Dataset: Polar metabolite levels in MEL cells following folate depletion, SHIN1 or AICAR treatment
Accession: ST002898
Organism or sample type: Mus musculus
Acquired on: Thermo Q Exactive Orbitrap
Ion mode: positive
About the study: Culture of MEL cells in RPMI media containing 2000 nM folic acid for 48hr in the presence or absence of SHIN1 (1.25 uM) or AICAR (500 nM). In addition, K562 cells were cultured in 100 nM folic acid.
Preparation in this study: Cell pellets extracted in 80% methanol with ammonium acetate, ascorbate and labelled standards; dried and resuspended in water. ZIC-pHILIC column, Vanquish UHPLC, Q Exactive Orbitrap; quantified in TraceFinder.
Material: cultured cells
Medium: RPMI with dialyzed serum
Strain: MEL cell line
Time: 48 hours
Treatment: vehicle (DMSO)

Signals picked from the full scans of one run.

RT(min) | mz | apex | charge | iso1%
4.83 | 98.071 | 2.7e7 | - | -
4.83 | 103.087 | 6.6e6 | - | -
4.83 | 101.071 | 3.3e6 | - | -
4.83 | 128.118 | 2.8e6 | - | -
4.83 | 87.092 | 2.8e6 | - | -
4.86 | 124.087 | 4.2e7 | 1 | 6
4.90 | 111.081 | 3.7e6 | - | -
4.93 | 176.114 | 1.7e8 | - | -
4.93 | 129.105 | 6.3e7 | - | -
4.93 | 201.087 | 3.2e7 | 1 | 8
4.93 | 175.111 | 1.4e7 | - | -
4.93 | 166.087 | 1.1e7 | 1 | 9
4.93 | 120.081 | 5.3e6 | 1 | 8
4.93 | 128.102 | 4.7e6 | - | -
5.00 | 111.092 | 3.1e6 | - | -
5.02 | 254.125 | 4.5e6 | - | -
5.07 | 85.076 | 9.0e6 | - | -
5.07 | 112.087 | 4.9e6 | - | -
5.07 | 122.072 | 3.0e6 | - | -
5.09 | 173.092 | 1.1e7 | - | -
5.09 | 86.097 | 4.2e6 | - | -
5.09 | 140.082 | 3.2e6 | - | -
5.09 | 137.082 | 2.9e6 | - | -
5.12 | 124.087 | 4.2e7 | 1 | 6
5.17 | 98.071 | 3.6e7 | - | -
5.19 | 120.066 | 8.8e6 | - | -
5.21 | 173.092 | 8.5e7 | - | -
5.21 | 148.061 | 2.9e7 | 1 | 5
5.24 | 282.119 | 4.9e6 | 1 | 11
5.26 | 85.076 | 2.0e7 | - | -
5.26 | 103.087 | 5.0e6 | - | -
5.26 | 101.071 | 3.9e6 | - | -
5.26 | 126.103 | 3.8e6 | - | -
5.29 | 124.087 | 4.8e7 | 1 | 7
5.29 | 81.045 | 4.0e6 | - | -
5.29 | 149.082 | 3.6e6 | - | -
5.31 | 247.093 | 7.9e6 | 1 | 10
5.33 | 130.069 | 4.5e6 | - | -
5.43 | 173.092 | 3.0e8 | 1 | 8
5.43 | 130.069 | 9.0e6 | 1 | 3
